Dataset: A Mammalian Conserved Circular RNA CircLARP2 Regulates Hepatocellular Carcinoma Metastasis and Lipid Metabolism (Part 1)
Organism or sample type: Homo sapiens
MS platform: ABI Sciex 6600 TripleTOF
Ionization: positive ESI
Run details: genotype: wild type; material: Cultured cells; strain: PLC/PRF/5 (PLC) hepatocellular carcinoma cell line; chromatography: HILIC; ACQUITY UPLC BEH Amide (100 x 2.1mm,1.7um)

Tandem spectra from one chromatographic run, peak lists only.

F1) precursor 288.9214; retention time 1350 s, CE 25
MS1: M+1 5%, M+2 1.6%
90.977 100
220.934 55

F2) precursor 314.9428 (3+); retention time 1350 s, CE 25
164.920 9
184.888 13
203.127 31
232.890 12
246.859 17
246.945 9
250.901 70
259.190 16
264.869 14
268.911 100
273.916 13
280.234 10
291.927 12
298.246 9

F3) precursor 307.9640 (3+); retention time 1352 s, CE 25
90.977 100
202.896 22
214.548 21
220.906 71
226.893 52
242.907 21
243.921 43
244.903 30
262.885 22
266.927 59
273.133 19
284.936 68
290.213 22
290.247 18

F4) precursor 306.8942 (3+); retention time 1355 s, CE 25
88.112 5
90.977 100
158.964 9
164.920 5
216.899 7
238.907 22
246.860 3
260.884 10
264.869 3
271.169 3
289.179 15

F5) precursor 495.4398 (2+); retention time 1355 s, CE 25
85.101 9
95.086 14
109.101 14
183.174 11
318.791 34
319.798 9
336.802 56
359.819 10
377.842 9
383.142 14
395.853 15
436.891 18
439.203 38
495.440 100

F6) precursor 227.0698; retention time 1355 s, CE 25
84.960 80
90.977 100
102.970 13
125.096 5
125.986 41
143.996 65
145.017 5
158.964 16
162.007 10
163.027 20
167.012 14
181.038 5
186.043 10
189.112 5

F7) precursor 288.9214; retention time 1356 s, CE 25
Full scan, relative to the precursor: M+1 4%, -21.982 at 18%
90.977 100
220.934 60

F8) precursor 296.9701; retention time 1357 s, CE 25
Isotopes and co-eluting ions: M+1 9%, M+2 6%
90.977 5
95.086 6
121.101 5
204.933 5
214.917 20
232.928 100
243.210 4
250.938 60
255.943 16
256.262 9
261.220 6
273.954 5
274.975 7
279.231 29

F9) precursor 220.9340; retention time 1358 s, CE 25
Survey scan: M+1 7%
90.977 100

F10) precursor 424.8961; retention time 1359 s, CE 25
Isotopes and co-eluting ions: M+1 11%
90.977 54
95.086 4
164.920 5
213.951 7
220.934 100
226.890 4
244.900 5
288.921 70
294.877 6
328.863 6
356.849 19
374.859 12
378.839 6
397.875 5

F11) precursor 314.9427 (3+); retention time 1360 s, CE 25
90.977 9
164.920 10
184.889 16
203.127 31
232.890 9
246.859 19
250.900 75
259.190 21
264.869 22
268.911 100
273.917 10
280.236 11
291.927 12
298.245 13

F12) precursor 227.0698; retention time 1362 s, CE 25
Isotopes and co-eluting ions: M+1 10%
84.960 74
90.977 100
102.970 14
120.981 5
125.096 6
125.986 36
143.997 59
145.017 5
158.964 17
162.007 8
163.027 19
167.012 13
186.043 9
189.112 5

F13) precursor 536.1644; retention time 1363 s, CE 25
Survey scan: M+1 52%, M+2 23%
90.977 37
149.045 10
167.055 26
220.935 9
239.096 8
262.923 6
281.051 10
299.061 100
330.844 37
344.975 11
359.028 12
415.035 24
467.819 8
489.807 9

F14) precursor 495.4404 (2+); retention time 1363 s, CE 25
81.070 7
85.102 8
90.977 8
95.086 15
109.102 14
183.174 11
318.792 25
319.800 8
336.801 34
383.138 14
395.854 8
436.893 18
439.203 39
495.440 100

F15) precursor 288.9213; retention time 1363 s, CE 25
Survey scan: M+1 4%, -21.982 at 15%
90.977 100
220.934 56

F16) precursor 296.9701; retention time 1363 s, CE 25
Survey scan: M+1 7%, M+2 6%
80.948 5
81.070 4
90.977 7
95.086 6
204.934 4
214.917 22
232.928 100
250.938 56
255.943 17
256.263 9
261.220 5
273.955 7
274.974 6
279.231 26

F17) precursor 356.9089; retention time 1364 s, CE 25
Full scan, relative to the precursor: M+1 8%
90.977 57
158.964 4
220.934 100
288.921 44
328.863 5

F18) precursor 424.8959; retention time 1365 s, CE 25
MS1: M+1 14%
90.977 61
95.086 5
96.922 4
164.920 4
215.184 4
220.934 100
226.889 5
244.901 4
288.921 73
294.879 4
328.863 7
356.848 22
374.858 9
378.840 6

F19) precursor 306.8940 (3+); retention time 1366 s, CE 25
88.112 4
90.977 100
158.964 8
164.920 4
216.899 7
238.907 18
260.885 7
264.870 3
271.168 3
289.179 11

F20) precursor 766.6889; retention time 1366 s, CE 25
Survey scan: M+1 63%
81.070 12
90.977 27
176.024 13
191.163 11
301.853 20
432.854 13
467.411 100
493.421 37
521.453 42
549.485 52
577.516 49
612.745 15

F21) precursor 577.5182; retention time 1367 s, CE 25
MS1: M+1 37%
81.070 13
83.086 13
85.101 8
90.977 7
95.086 23
97.101 10
109.101 11
111.117 7
121.101 5
123.116 5
135.116 4
239.235 6
265.251 7
577.515 100

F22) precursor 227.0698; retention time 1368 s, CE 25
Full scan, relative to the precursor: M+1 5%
84.960 66
90.977 100
102.970 10
120.981 4
125.096 5
125.986 31
143.996 52
158.964 17
162.007 8
163.027 17
167.012 10
186.043 7
189.112 4
191.106 4

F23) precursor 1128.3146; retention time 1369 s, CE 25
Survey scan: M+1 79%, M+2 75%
90.977 24
91.057 17
158.964 14
167.055 28
221.085 16
225.042 19
239.094 59
281.050 16
285.008 20
299.061 64
355.070 100
359.027 54
415.039 13
429.088 41

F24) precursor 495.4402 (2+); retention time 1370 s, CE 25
81.070 9
85.101 8
90.977 10
95.086 13
109.101 12
318.792 39
319.800 11
336.802 38
377.840 11
383.138 13
395.853 8
436.891 14
439.203 34
495.440 100

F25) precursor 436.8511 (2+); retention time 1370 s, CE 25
90.977 45
95.085 4
99.081 4
123.117 4
205.105 4
220.934 100
280.919 3
288.887 6
288.922 88
300.895 4
368.821 7
368.871 4
390.812 4
656.676 4

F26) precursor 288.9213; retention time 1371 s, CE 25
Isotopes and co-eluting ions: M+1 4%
90.977 100
220.934 61

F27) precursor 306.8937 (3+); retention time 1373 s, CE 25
88.113 3
90.977 100
158.963 11
214.416 3
216.900 7
238.906 21
260.886 9
289.179 13

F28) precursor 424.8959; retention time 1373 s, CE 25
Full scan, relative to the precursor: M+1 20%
90.977 60
95.086 5
102.128 4
113.060 4
158.964 4
164.921 5
220.934 100
226.891 5
288.921 76
328.863 7
356.847 18
374.859 12
378.839 6
397.877 4

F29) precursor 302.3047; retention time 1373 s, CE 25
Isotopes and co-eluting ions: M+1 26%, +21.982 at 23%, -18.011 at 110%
90.977 1
127.075 1
130.934 1
164.920 2
203.179 1
218.948 4
220.904 2
236.958 4
238.915 3
249.184 2
260.938 1
267.194 3
284.261 1
302.304 100

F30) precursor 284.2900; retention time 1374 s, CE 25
80.948 3
81.070 2
89.060 3
95.085 2
164.920 3
218.984 2
220.905 3
238.916 2
239.148 3
244.905 2
266.181 2
266.216 2
267.196 2
284.294 100

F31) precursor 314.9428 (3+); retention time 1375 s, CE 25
90.977 8
184.889 16
203.127 33
224.922 9
232.890 11
246.858 20
250.900 73
259.190 21
264.869 19
268.911 100
273.917 12
280.234 14
291.927 11
298.246 12

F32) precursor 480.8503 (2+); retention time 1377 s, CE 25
81.070 6
90.977 55
95.085 8
123.081 6
215.029 6
220.934 30
262.922 17
282.904 100
300.914 26
323.930 10
350.892 61
362.882 8
412.860 25
430.873 7

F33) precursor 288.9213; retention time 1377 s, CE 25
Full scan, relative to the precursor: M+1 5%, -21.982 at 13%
90.977 100
220.934 61

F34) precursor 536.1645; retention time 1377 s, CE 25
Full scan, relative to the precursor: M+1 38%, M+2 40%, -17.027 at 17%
80.948 8
90.977 35
149.045 8
167.055 18
239.094 10
262.923 9
281.052 11
299.061 100
330.845 24
344.976 13
359.029 11
415.034 23
467.818 11
503.107 11

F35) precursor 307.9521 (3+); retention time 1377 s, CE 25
90.977 100
202.896 21
220.906 55
225.911 13
226.892 46
238.917 14
242.907 16
243.922 66
244.902 46
261.934 12
262.887 13
266.926 45
284.935 51
290.247 15

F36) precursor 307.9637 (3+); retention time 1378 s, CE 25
90.977 100
202.896 25
220.905 78
225.911 20
226.892 61
242.908 22
243.921 65
244.903 42
266.929 44
284.936 68
285.006 22
290.180 29
290.213 25
290.247 22

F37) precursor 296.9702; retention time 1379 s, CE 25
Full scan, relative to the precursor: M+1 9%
80.948 6
90.977 6
95.086 5
204.932 6
214.917 20
232.928 100
250.938 56
255.944 16
256.263 9
261.221 5
273.954 6
274.974 5
279.231 27
292.985 4

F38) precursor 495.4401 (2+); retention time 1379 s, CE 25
85.102 7
90.977 10
95.086 15
109.101 9
183.174 8
214.525 7
239.238 8
318.792 16
336.802 26
383.139 14
395.852 10
436.893 11
439.203 40
495.440 100

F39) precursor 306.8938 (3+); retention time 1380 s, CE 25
90.977 100
158.964 7
216.899 7
238.907 16
260.887 8
271.169 3
289.179 10

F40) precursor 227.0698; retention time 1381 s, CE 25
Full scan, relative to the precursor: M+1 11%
84.960 64
90.977 100
102.970 10
120.981 4
125.096 5
125.986 31
143.996 52
158.964 15
162.007 8
163.027 15
167.012 11
186.043 7
189.111 4
191.107 5

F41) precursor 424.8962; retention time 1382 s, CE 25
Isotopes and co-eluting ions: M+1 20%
90.977 52
95.086 4
96.922 5
102.128 4
213.937 6
220.934 100
226.952 3
288.921 62
294.878 4
328.864 5
356.848 16
374.858 7
378.844 5

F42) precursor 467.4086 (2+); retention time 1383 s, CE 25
81.070 8
85.102 11
90.977 35
95.086 21
109.101 15
123.116 7
183.174 9
211.206 8
262.923 9
336.802 7
349.858 9
417.843 9
426.799 12
467.414 100

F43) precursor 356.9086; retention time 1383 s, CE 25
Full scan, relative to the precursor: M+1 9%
90.977 59
158.964 3
220.934 100
226.951 3
288.921 49
328.863 4

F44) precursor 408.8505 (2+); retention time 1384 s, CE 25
80.948 100
90.977 46
107.967 12
158.964 13
164.919 9
204.956 8
214.137 9
220.935 9
232.909 10
272.944 9
278.892 12
282.904 25
340.865 40
350.891 20

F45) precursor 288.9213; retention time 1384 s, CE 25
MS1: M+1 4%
90.977 100
220.934 58

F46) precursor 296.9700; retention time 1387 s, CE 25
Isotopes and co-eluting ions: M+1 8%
80.948 6
90.977 7
95.086 6
109.101 4
204.933 5
214.917 19
232.928 100
250.938 61
255.943 16
256.263 7
261.220 6
273.953 6
274.975 6
279.231 27

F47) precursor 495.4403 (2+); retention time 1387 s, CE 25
85.101 8
90.977 8
95.086 12
109.101 11
183.174 10
239.238 7
318.791 16
319.797 6
336.802 25
383.139 14
395.853 7
436.891 6
439.202 35
495.440 100

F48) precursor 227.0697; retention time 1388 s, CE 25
84.960 60
90.977 100
102.970 9
125.096 4
125.986 28
143.996 46
145.017 4
158.964 16
162.007 5
163.027 15
167.013 9
186.043 6
189.111 3
191.106 4

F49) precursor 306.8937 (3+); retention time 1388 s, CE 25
90.977 100
158.964 7
216.899 7
238.907 20
260.887 10
289.179 9

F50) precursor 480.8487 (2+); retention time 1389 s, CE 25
90.977 54
92.604 5
95.086 9
215.606 9
220.934 31
262.922 21
282.904 100
300.916 26
323.931 9
350.892 73
362.883 6
412.861 31
430.871 6
453.891 7

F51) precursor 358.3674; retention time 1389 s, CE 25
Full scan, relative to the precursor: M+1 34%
80.948 2
90.977 12
116.053 2
161.018 2
168.963 3
213.832 4
213.852 2
220.934 5
221.936 3
222.936 2
266.912 2
298.877 11
339.902 3
358.367 100

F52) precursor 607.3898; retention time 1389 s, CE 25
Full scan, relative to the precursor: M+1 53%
80.948 4
90.977 9
220.934 5
288.921 8
350.892 4
383.139 6
439.202 31
439.264 3
454.848 3
495.265 100
495.346 5
551.326 44
607.392 12

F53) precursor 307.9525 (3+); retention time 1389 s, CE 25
90.977 100
202.895 25
220.906 48
226.892 46
242.908 22
243.922 70
244.903 30
258.894 18
266.927 48
284.937 52
285.009 17
290.180 20
290.213 15
307.955 19

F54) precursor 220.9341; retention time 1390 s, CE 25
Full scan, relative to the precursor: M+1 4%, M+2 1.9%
90.977 100

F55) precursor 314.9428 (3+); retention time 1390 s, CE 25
90.977 12
184.889 13
203.127 38
224.921 9
232.890 9
246.859 19
250.900 81
259.190 20
264.869 18
268.911 100
273.915 12
280.233 13
291.927 10
298.244 11

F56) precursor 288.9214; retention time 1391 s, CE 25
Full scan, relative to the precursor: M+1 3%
90.977 100
220.934 59

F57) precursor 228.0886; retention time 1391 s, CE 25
84.960 56
90.977 43
95.086 40
109.101 23
142.990 26
143.996 48
145.000 26
145.954 30
163.965 100
168.963 25
175.148 82
186.981 38
193.159 54
211.096 29

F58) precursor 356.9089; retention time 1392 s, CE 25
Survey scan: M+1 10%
90.977 60
158.964 3
220.934 100
288.921 43
328.863 5

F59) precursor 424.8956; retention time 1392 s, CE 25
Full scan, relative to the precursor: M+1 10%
90.977 56
95.085 4
96.922 4
213.941 7
220.934 100
288.921 66
294.875 4
328.862 6
356.847 12
374.857 9
378.836 4

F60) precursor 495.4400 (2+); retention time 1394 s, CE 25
81.070 8
83.086 6
85.101 8
90.977 12
95.086 15
109.101 9
183.175 10
318.791 16
336.802 25
383.139 15
395.851 7
436.891 12
439.202 38
495.441 100

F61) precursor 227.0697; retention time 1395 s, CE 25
84.960 52
90.977 100
102.970 9
120.981 3
125.096 4
125.986 25
143.996 41
145.017 3
158.964 17
162.007 6
163.027 13
167.012 8
186.043 6

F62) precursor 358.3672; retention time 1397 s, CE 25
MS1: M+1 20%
80.948 3
90.977 11
152.947 2
161.018 2
168.964 2
170.957 2
220.936 5
221.937 3
289.924 2
298.877 11
301.854 3
330.898 2
339.904 2
358.367 100

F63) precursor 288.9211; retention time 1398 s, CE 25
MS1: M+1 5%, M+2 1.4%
90.977 100
220.934 57

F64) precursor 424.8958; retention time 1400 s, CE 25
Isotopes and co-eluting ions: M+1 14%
90.977 59
95.086 7
96.922 5
102.128 4
158.963 3
164.920 4
213.934 4
213.957 5
220.934 100
288.921 75
328.861 5
356.848 12
374.861 9
378.839 4

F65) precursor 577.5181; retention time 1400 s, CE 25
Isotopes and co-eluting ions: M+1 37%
81.070 11
83.086 16
85.101 7
90.976 7
95.086 19
97.101 8
109.101 11
111.117 5
121.101 4
123.116 7
135.116 6
239.235 7
265.252 9
577.514 100

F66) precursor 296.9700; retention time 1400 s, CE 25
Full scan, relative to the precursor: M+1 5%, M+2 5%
80.948 8
90.977 7
95.086 6
121.101 5
204.933 5
214.917 19
232.928 100
250.938 62
255.944 18
256.263 9
261.220 6
273.954 7
274.975 6
279.231 31

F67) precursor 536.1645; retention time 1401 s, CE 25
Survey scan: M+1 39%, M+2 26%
90.977 35
167.055 23
214.759 10
220.934 10
239.094 9
262.923 13
281.051 13
299.061 100
330.846 21
344.976 14
359.027 15
415.034 29
467.823 12
503.107 9

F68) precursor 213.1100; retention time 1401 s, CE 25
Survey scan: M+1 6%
82.945 2
88.076 9
153.091 2
177.091 4
177.127 2
195.102 2
195.137 3
196.086 11
197.094 41
213.113 100

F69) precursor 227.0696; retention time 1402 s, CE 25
84.960 47
90.977 100
102.971 9
120.981 3
125.096 3
125.986 22
143.997 37
158.964 16
162.007 5
163.027 13
167.012 9
186.043 5
189.112 3
191.106 3

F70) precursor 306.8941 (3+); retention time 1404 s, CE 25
90.977 100
158.964 11
216.899 8
238.907 22
260.884 8
289.179 8

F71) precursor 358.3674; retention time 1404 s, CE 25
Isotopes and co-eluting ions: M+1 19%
80.948 3
90.977 11
152.947 2
168.964 2
170.958 1
220.934 5
221.938 2
289.926 2
290.975 2
298.876 11
330.898 2
339.906 2
340.354 1
358.367 100

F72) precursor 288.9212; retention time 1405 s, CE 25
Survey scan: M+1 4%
90.977 100
220.934 59

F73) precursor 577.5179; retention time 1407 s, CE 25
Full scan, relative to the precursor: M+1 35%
81.070 14
83.086 14
85.101 8
90.977 8
95.086 21
97.101 9
109.101 13
121.101 6
123.117 5
135.116 7
239.236 9
265.251 9
288.921 5
577.514 100

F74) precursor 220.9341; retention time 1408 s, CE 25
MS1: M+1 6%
90.977 100

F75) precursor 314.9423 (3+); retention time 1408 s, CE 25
184.889 14
185.116 8
203.127 39
224.921 9
232.891 14
246.859 17
250.900 76
259.190 21
264.869 15
268.911 100
273.916 14
280.234 12
291.927 13
298.245 14

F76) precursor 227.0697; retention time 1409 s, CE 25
84.960 45
90.977 100
102.971 9
125.096 4
125.986 24
143.996 41
158.964 16
162.007 5
163.027 11
167.012 8
186.043 5

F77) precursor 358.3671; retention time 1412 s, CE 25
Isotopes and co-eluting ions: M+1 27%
80.948 2
90.977 9
116.052 2
161.018 2
168.964 2
170.958 1
220.933 5
221.938 2
289.926 2
298.877 8
301.812 1
330.894 1
339.902 2
358.368 100

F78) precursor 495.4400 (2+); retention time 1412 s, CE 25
83.086 7
85.102 9
90.977 14
95.086 16
109.101 12
183.174 11
239.237 6
318.792 20
336.803 26
383.140 17
395.851 6
436.893 9
439.203 34
495.440 100

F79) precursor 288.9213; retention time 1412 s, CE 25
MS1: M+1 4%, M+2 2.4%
90.977 100
220.934 58

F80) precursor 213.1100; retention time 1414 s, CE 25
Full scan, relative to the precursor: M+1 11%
82.945 2
88.076 7
153.091 2
177.091 3
177.127 1
195.100 2
195.137 2
196.086 12
197.094 41
213.113 100

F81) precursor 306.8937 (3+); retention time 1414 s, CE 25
90.977 100
158.964 9
216.899 9
238.907 21
260.887 9
289.178 7

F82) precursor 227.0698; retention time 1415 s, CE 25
84.960 41
90.977 100
102.970 7
125.096 4
125.986 21
143.997 32
158.964 17
162.007 5
163.027 10
167.013 7
186.043 5
191.107 3

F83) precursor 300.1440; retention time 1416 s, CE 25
82.945 2
89.060 4
90.977 3
133.085 4
164.920 8
216.950 21
234.961 26
236.921 6
254.931 3
257.979 3
265.179 5
265.216 5
277.008 2
300.144 100

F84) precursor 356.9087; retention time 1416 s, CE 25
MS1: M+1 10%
90.977 60
158.964 4
220.934 100
288.921 48
328.863 4

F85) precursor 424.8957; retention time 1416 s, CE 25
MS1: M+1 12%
80.948 3
90.977 56
95.086 4
215.083 3
220.934 100
288.921 63
328.864 7
356.846 11
374.857 6
378.839 3

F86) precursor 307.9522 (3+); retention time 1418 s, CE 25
90.977 100
214.148 20
220.906 25
226.893 16
243.922 24
244.903 17
262.887 12
266.928 22
284.936 28
285.009 14
290.179 16
290.214 12
290.249 11
307.954 13

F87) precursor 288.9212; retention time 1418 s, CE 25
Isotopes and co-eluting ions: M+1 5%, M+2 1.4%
90.977 100
220.934 57

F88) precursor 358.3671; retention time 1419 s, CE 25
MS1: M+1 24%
80.948 2
90.977 7
116.053 1
152.947 1
161.018 1
168.963 2
220.935 3
221.937 2
248.901 1
289.924 1
290.977 1
298.876 5
317.175 1
358.367 100

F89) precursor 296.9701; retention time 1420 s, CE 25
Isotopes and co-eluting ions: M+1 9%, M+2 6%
80.948 10
81.070 5
90.977 10
95.086 6
109.101 5
214.917 22
232.928 100
250.938 59
255.944 17
256.263 11
261.220 7
273.954 8
274.974 6
279.231 30

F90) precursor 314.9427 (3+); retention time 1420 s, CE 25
90.977 13
139.111 10
184.888 16
203.127 45
232.890 10
246.859 16
250.901 68
259.189 24
264.869 14
268.911 100
273.917 12
280.234 14
291.927 10
298.246 13

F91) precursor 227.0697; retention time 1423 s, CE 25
84.960 42
90.977 100
102.970 6
125.096 4
125.986 19
143.997 32
145.017 3
158.964 16
162.007 4
163.027 11
167.012 7
186.043 4
189.112 3
191.106 3
